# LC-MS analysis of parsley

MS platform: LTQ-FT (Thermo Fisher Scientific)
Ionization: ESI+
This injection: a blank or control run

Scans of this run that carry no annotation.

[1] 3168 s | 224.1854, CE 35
165.0440, 1
177.9536, 2
181.1304, 2
182.8722, 66
200.9074, 4
206.9946, 100
208.0865, 17
210.1104, 1

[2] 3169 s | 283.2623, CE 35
94.9916, 19
96.9283, 4
109.0242, 22
111.1501, 5
123.1651, 10
135.0462, 14
149.0645, 10
150.8440, 5
163.0418, 5
165.1233, 13
181.1111, 5
191.1684, 5
199.1294, 3
209.1136, 7
223.0571, 5
224.9416, 6
237.1202, 4
241.2704, 8
242.1251, 5
247.2475, 57
265.2601, 100
267.0643, 6

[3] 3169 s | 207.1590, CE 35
89.0301, 18
100.8988, 2
107.0196, 2
119.1051, 1
133.0255, 53
145.0684, 30
149.1045, 2
151.0758, 100
161.0355, 2
186.1113, 1
189.0750, 11
190.9779, 2

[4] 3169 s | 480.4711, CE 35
169.2049, 14
229.0512, 13
244.9983, 12
267.1972, 28
307.1072, 24
322.0863, 33
323.2559, 29
334.3122, 13
335.0862, 15
338.0025, 41
348.8099, 12
375.4030, 28
399.2831, 12
421.2849, 18
423.2592, 25
426.8495, 14
442.1662, 22
444.8218, 81
448.8045, 13
458.6774, 41
462.1050, 100
463.1695, 84

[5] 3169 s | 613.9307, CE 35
187.1056, 22
251.0645, 22
274.1626, 44
444.4097, 30
464.8990, 85
502.0722, 65
543.7213, 66
550.5656, 54
553.7287, 28
554.5334, 28
567.7246, 47
572.3311, 17
578.4317, 33
595.8188, 100

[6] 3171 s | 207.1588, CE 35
88.9652, 23
100.9767, 3
106.9739, 2
119.0547, 1
133.0156, 53
145.0451, 35
147.0835, 1
149.0259, 1
150.9953, 100
165.0801, 2
165.9403, 1
178.9950, 2
186.1065, 1
189.0719, 8
191.0768, 2
191.9995, 1

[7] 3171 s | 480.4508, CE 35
162.1870, 21
164.8133, 9
188.9980, 16
195.2161, 17
239.2649, 11
247.9564, 14
316.9755, 13
323.1315, 10
342.9956, 11
381.0842, 9
403.2256, 11
416.2678, 11
419.6876, 14
426.7289, 12
436.3439, 9
444.8117, 34
445.4246, 17
449.4124, 28
460.2655, 9
461.7530, 60
462.4711, 100
463.3892, 99

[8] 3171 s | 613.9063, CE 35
181.2048, 57
209.2453, 100
267.2890, 28
325.2247, 54
355.0829, 67
359.0924, 21
396.2613, 62
399.4419, 96
517.5034, 46
525.2716, 74
553.5060, 49
567.3322, 57
568.0008, 57
573.0128, 23
595.3770, 88
596.8796, 28

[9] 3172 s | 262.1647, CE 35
94.9814, 4
99.1087, 12
106.1137, 5
116.0122, 19
119.9786, 11
151.8769, 3
167.1827, 6
172.1575, 5
184.8651, 9
187.9468, 4
202.2147, 7
203.0483, 5
209.2344, 6
216.0080, 26
217.0727, 5
221.1606, 36
226.0265, 29
226.9252, 92
233.9627, 10
243.9918, 47
244.9165, 100
247.1788, 6

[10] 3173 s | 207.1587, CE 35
88.9138, 25
106.9423, 2
118.9944, 1
132.9867, 47
144.9436, 42
147.1127, 1
149.0971, 1
151.0346, 100
161.0343, 1
163.0453, 1
166.0539, 1
179.0641, 2
189.1764, 9
191.1641, 2

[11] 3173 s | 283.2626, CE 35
81.0142, 4
94.9365, 13
108.9331, 11
121.0630, 10
122.9889, 11
135.0159, 17
137.1734, 7
148.9882, 7
151.1313, 6
155.0460, 8
163.1491, 6
167.0551, 4
169.1258, 4
177.1744, 10
191.1259, 6
209.0128, 6
225.1103, 9
236.9440, 6
242.0698, 5
247.2173, 44
265.2380, 100
266.2921, 4

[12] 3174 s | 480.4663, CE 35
161.8342, 11
169.1320, 15
171.0916, 10
195.0765, 17
225.0369, 11
246.7815, 18
267.9811, 9
351.1344, 23
367.4523, 17
392.2251, 9
393.2180, 17
399.2656, 11
406.3084, 13
407.2262, 12
408.7408, 15
413.1337, 14
419.1218, 36
435.1036, 23
445.2416, 16
452.3452, 30
462.2831, 100
463.4876, 44

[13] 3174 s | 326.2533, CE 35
170.9831, 5
175.2230, 2
213.1103, 3
214.2347, 7
215.1332, 10
231.2521, 3
232.9410, 17
234.9566, 4
251.0287, 12
265.9893, 14
268.1917, 14
270.2422, 100
271.3053, 3
280.2085, 8
281.0896, 4
282.1495, 8
283.1000, 15
284.1934, 6
284.9619, 22
290.2800, 3
308.2625, 61
309.2327, 88

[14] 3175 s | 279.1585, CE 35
119.1553, 3
133.1392, 2
135.0137, 1
149.0463, 20
167.0165, 6
173.0288, 1
191.1639, 6
193.1149, 3
201.0863, 2
204.9101, 100
209.1039, 1
221.1177, 5
222.7871, 2
233.0966, 4
234.0298, 3
235.0476, 2
238.2057, 2
243.2691, 4
251.2087, 2
261.2527, 12

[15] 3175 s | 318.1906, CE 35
123.0964, 4
158.8889, 3
163.1657, 3
169.0204, 4
212.8082, 3
225.0496, 8
228.2608, 6
240.8817, 4
255.0819, 22
257.0836, 11
259.0333, 5
261.0849, 4
268.7708, 8
273.0540, 13
275.2847, 4
277.1117, 9
282.9579, 25
286.9896, 9
290.0125, 4
300.0737, 100
301.0472, 75
303.1639, 6

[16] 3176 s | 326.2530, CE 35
123.0693, 4
153.1296, 5
215.0345, 43
228.9460, 6
233.2691, 14
237.0655, 5
251.0558, 6
254.2393, 8
265.0188, 5
267.0359, 10
269.2322, 36
270.2019, 98
276.8088, 4
281.2325, 6
283.0733, 4
284.9106, 42
287.0917, 8
290.1135, 7
295.1848, 7
296.8491, 5
308.2635, 79
309.1210, 100

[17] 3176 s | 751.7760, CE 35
607.6298, 75
677.5327, 37
706.0723, 20
708.6404, 16
724.0349, 100
734.9963, 29

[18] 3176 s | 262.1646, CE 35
93.1166, 7
99.0794, 7
115.0488, 4
123.0433, 5
166.8876, 5
172.0778, 5
185.1582, 10
190.0715, 4
190.9129, 5
202.2239, 7
203.2260, 12
206.1541, 28
209.1718, 4
216.1806, 18
217.0352, 16
220.8098, 46
227.1624, 35
232.1439, 10
239.0509, 7
244.1813, 44
244.8607, 100
247.0549, 12

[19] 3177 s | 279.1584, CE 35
95.0315, 3
133.0909, 3
148.9820, 27
161.0665, 3
175.1356, 3
191.1970, 6
193.0241, 4
195.0642, 3
201.0705, 6
204.9976, 100
206.8069, 3
219.0690, 3
221.1467, 11
223.1569, 3
232.7626, 3
235.0636, 4
237.8220, 5
239.1032, 3
243.1631, 5
251.0526, 3
261.0507, 26
262.8300, 4

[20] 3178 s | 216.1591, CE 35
198.0993, 100
199.0533, 2

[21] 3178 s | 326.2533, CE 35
151.9218, 11
212.2350, 4
213.1138, 5
215.0778, 17
228.8925, 4
232.8480, 26
251.0191, 6
251.9607, 5
267.0896, 5
268.1588, 22
269.2108, 54
270.2055, 69
280.2102, 6
283.2513, 5
284.2836, 11
284.9553, 9
290.2189, 8
294.0500, 7
298.3682, 8
305.0242, 4
308.1388, 50
309.0875, 100

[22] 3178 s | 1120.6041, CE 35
990.0422, 100
1056.0995, 76
1063.7625, 94

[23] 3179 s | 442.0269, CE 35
268.9406, 29
295.3639, 28
296.9344, 50
307.2552, 25
336.8079, 30
357.4170, 27
368.0443, 29
369.3333, 24
374.1637, 26
379.0927, 30
380.6519, 30
381.2993, 23
384.3984, 24
385.7631, 49
395.2237, 31
400.3979, 22
401.2139, 21
406.3784, 67
422.9751, 42
424.0925, 100
425.0502, 26
435.9190, 38

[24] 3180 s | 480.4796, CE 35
157.0740, 18
176.8628, 8
223.9114, 7
241.2074, 9
249.1512, 7
253.2115, 6
259.0259, 9
270.1018, 5
293.9909, 18
297.1689, 11
315.3508, 10
332.1981, 9
403.2738, 6
416.9971, 9
423.3009, 12
435.0518, 33
436.9025, 47
443.4077, 9
445.0643, 18
452.3887, 19
462.2301, 100
463.2415, 30

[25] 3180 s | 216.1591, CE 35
198.0584, 100
198.9996, 3

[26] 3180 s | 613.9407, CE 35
251.2594, 34
353.3155, 31
369.1879, 48
409.1072, 43
439.3857, 100
453.2897, 30
464.5286, 34
467.4255, 32
481.4207, 47
499.5643, 34
516.2423, 26
517.2897, 47
573.0670, 27
585.7661, 47
596.0152, 47

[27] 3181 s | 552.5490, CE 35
201.0054, 22
226.9560, 17
238.9396, 16
263.2948, 68
267.1927, 29
280.3051, 18
310.9798, 18
365.4221, 31
397.3953, 28
406.4135, 49
409.2585, 23
421.1982, 17
465.7172, 19
475.9329, 21
488.3958, 48
492.9669, 18
495.2196, 37
496.5996, 19
499.2822, 37
516.0323, 70
516.8542, 43
535.3754, 100

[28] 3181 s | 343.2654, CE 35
122.9062, 1
136.9947, 1
149.1933, 1
181.1446, 2
247.3053, 1
255.2325, 5
265.9514, 1
296.8204, 3
301.1593, 1
301.9413, 3
307.2065, 6
325.2246, 100

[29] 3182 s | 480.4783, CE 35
150.8678, 15
212.0792, 13
229.9744, 15
278.1826, 15
284.8237, 11
313.0532, 11
325.1206, 25
349.2545, 14
359.0801, 36
375.2812, 29
378.6974, 17
386.3629, 16
407.1790, 14
426.7968, 17
434.2084, 39
436.0859, 24
437.2914, 100
439.0338, 29
444.2244, 18
446.6944, 41
462.0983, 92
463.2188, 48

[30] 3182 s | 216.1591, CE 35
198.0488, 100
199.0509, 2

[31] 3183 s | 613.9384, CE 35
213.2731, 67
352.2239, 52
367.4535, 66
374.1204, 78
516.2266, 53
539.1964, 69
550.0071, 36
553.2999, 55
556.3789, 72
559.3076, 88
560.4984, 36
568.2863, 100
569.0217, 66
572.9479, 36
595.3973, 66
601.8521, 83

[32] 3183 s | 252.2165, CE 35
97.9643, 2
119.9787, 2
135.1385, 2
151.0518, 4
164.0078, 1
194.1486, 2
196.0646, 2
207.1424, 100
210.8934, 16
216.0086, 2
222.2087, 2
224.2199, 4
229.0463, 1
234.1840, 20
235.1188, 6
237.0942, 1
243.2613, 3

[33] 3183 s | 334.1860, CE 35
113.0180, 15
139.1264, 28
156.9579, 33
197.1751, 15
208.0524, 9
238.0807, 15
239.2806, 28
242.8589, 9
246.1202, 13
256.8638, 17
271.1779, 28
273.1423, 19
275.2545, 10
288.1339, 29
289.1122, 9
291.3463, 10
296.3118, 10
298.3174, 36
299.0729, 51
302.8727, 14
316.1093, 82
316.8873, 100

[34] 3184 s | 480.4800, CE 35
149.0431, 17
229.0878, 22
236.9721, 20
293.1487, 15
311.3062, 13
314.2091, 13
323.2493, 18
337.0625, 19
366.2421, 19
375.4023, 15
419.3595, 16
420.4812, 15
421.2999, 18
423.2309, 29
431.1333, 21
434.9046, 37
443.7942, 67
445.0516, 38
457.7116, 19
462.2505, 100
463.0782, 85
471.7433, 17

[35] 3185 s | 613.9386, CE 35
267.2435, 14
300.0615, 46
357.0712, 72
358.0524, 13
390.4343, 33
401.1790, 20
482.1801, 33
483.5144, 35
501.0837, 20
519.9715, 24
531.1042, 51
543.0731, 21
552.8442, 26
558.0788, 46
584.3159, 19
595.1666, 36
596.6492, 46
602.6801, 100

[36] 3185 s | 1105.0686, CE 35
1042.5225, 100
1084.9058, 58

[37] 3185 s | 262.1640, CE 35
115.0110, 4
116.0110, 9
133.9179, 5
155.8998, 5
172.0544, 9
184.8471, 16
187.1053, 6
188.0112, 5
203.0723, 7
206.1495, 13
216.1432, 29
217.1431, 24
219.1151, 12
221.0052, 51
226.0366, 16
226.8323, 63
233.9010, 5
238.1884, 4
239.1243, 10
243.9855, 67
244.9307, 100
249.9615, 3

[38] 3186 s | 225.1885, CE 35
81.0124, 5
104.9900, 7
109.0056, 6
123.0098, 4
137.0382, 4
143.0013, 4
146.9942, 12
149.0845, 4
151.0218, 5
153.9202, 4
155.0149, 6
165.0586, 12
167.0174, 6
169.0447, 4
179.0515, 8
184.0713, 25
189.1230, 9
197.1272, 6
207.1351, 59
208.0375, 100
209.0704, 45
211.0284, 4

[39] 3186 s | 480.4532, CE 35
140.9551, 15
187.2427, 38
284.8292, 21
339.3526, 15
343.2567, 16
349.1151, 25
395.2062, 21
399.1667, 17
405.8824, 54
411.0351, 33
416.8914, 24
420.4020, 18
422.3685, 63
436.5305, 100
444.6962, 48
447.9074, 60
453.0885, 16
457.4618, 38
461.6814, 20
462.3300, 46
463.5419, 42
477.8318, 17

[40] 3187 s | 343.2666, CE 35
137.1631, 1
163.0543, 2
165.1112, 1
195.1170, 1
229.1975, 1
247.2456, 1
255.2227, 3
269.0048, 3
297.2812, 2
302.0163, 1
307.1605, 4
308.1609, 2
325.2344, 100
326.2498, 1

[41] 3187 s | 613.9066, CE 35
357.0156, 6
372.1663, 7
398.3878, 23
441.2187, 6
466.0329, 8
469.3339, 8
482.1672, 10
483.4166, 6
495.2423, 6
505.9838, 31
509.0556, 12
539.9119, 40
566.3065, 13
568.4415, 13
577.7318, 8
593.2195, 30
595.5193, 100

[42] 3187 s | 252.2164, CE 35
166.0774, 1
173.1303, 1
180.1674, 1
193.1541, 3
193.7697, 3
207.1736, 100
209.1740, 1
210.1965, 5
211.1362, 5
215.8719, 2
225.0934, 1
234.1077, 13
234.9751, 2
236.0461, 1

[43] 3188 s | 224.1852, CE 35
95.0795, 3
98.9302, 3
104.9023, 10
108.9628, 4
111.0019, 4
123.0231, 7
137.0454, 3
142.9422, 4
147.1154, 10
153.1122, 3
165.0919, 8
167.0206, 4
179.0185, 12
181.0918, 5
182.9480, 15
183.8720, 55
189.1870, 9
197.1771, 7
207.0544, 57
208.0802, 100
209.0342, 47
211.0035, 5

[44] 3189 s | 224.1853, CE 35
182.8448, 19
207.0348, 100
208.0486, 5

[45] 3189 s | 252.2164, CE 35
111.1153, 1
118.0515, 2
133.0691, 2
146.1726, 1
163.9962, 2
196.0581, 1
206.2576, 2
207.2095, 100
210.2612, 3
210.9438, 7
216.0570, 2
217.1438, 2
224.0517, 4
228.8883, 2
229.9198, 1
234.0333, 14
234.9655, 7

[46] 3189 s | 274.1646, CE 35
169.0134, 3
171.1833, 2
190.1526, 3
217.9332, 1
220.1504, 1
225.0374, 1
228.1384, 3
232.8358, 5
239.1833, 12
256.2602, 22
257.0250, 100

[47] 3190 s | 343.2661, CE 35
123.0276, 2
167.1502, 1
185.1610, 1
255.0571, 3
296.9238, 2
301.8609, 3
307.3847, 2
315.1142, 2
324.7195, 12
325.3776, 100

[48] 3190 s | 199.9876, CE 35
69.9638, 3
73.0723, 1
80.9933, 2
81.9991, 1
82.9909, 4
84.1193, 4
94.0597, 1
95.0115, 1
96.0087, 3
97.0352, 5
98.0455, 2
99.8682, 3
107.0201, 2
122.0905, 1
123.1428, 2
129.1414, 1
157.0711, 1
158.8216, 100
171.1564, 1
181.0523, 5
182.0126, 4
182.9919, 4

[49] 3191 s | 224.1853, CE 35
182.8355, 19
200.8960, 1
206.1031, 2
207.0713, 100
208.0436, 5

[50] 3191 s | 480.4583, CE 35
168.9225, 17
239.1958, 15
242.8741, 22
265.2963, 37
297.3713, 20
323.2899, 16
345.1071, 31
350.3556, 19
393.3408, 24
417.1684, 24
422.0741, 24
434.0714, 22
435.3886, 13
436.1037, 13
437.1334, 32
439.0054, 37
444.9019, 13
445.9320, 26
448.9290, 17
462.1472, 75
463.1052, 100
474.3560, 38

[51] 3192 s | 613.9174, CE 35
209.1839, 48
268.7018, 23
329.1340, 66
353.2106, 25
405.1577, 52
449.2962, 50
575.7896, 35
577.9799, 49
594.3164, 100
595.3294, 94
596.1652, 27

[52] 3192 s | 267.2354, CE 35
95.0849, 9
96.9638, 7
111.0540, 8
122.9323, 19
149.1127, 9
167.1742, 8
169.0939, 16
179.0701, 9
185.1555, 8
189.1667, 13
206.9487, 9
209.1046, 30
211.1849, 7
221.0081, 14
225.0105, 10
231.1325, 20
234.9282, 20
239.1653, 10
249.0667, 100
250.1197, 27
251.0023, 16
251.9370, 11

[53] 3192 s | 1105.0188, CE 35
834.3669, 100
1002.8003, 81

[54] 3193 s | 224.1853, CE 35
182.8599, 17
207.0495, 100
207.9815, 5

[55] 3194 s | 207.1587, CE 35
88.9861, 21
100.8948, 2
107.0566, 2
119.0872, 1
133.0248, 49
145.1033, 31
150.9890, 100
189.1132, 3

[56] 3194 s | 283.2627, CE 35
95.0067, 16
97.0003, 7
107.0354, 6
109.0574, 13
121.0043, 9
122.9530, 8
125.0539, 5
135.0578, 11
149.1675, 11
151.1682, 5
155.1002, 4
163.0581, 13
169.1392, 10
180.9971, 5
208.9558, 9
213.0114, 4
237.2836, 6
241.0124, 11
241.9005, 4
246.7503, 8
265.2723, 100
268.0316, 6

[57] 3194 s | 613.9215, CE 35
387.1674, 9
399.8984, 23
427.4349, 33
441.2684, 10
510.8152, 15
522.4568, 17
555.0957, 11
568.3115, 19
577.9723, 11
583.6052, 11
595.3223, 100
596.4658, 37

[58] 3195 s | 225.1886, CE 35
81.0373, 5
100.0962, 4
104.9363, 10
112.9624, 2
120.9907, 3
122.9429, 3
124.8651, 4
136.9567, 5
141.0329, 2
147.0679, 10
161.1713, 3
165.0086, 6
179.0499, 5
181.1485, 2
182.9993, 11
183.9471, 50
189.0954, 11
197.0283, 5
203.9951, 2
207.0985, 50
208.2078, 100
209.1183, 21

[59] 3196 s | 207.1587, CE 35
88.8952, 23
100.9491, 2
107.0057, 1
119.0106, 1
132.9978, 58
144.9581, 32
151.0448, 100
163.0250, 1
189.1424, 3

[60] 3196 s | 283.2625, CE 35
94.9338, 21
107.0549, 5
109.0189, 16
121.1091, 8
123.0597, 13
135.0089, 19
136.9884, 10
149.1010, 18
150.9718, 5
163.1463, 17
165.0944, 10
169.0768, 9
177.0947, 8
209.1628, 5
225.0936, 9
227.1417, 8
237.0682, 7
241.0997, 10
241.9668, 5
247.1491, 54
265.1578, 100
266.9994, 8
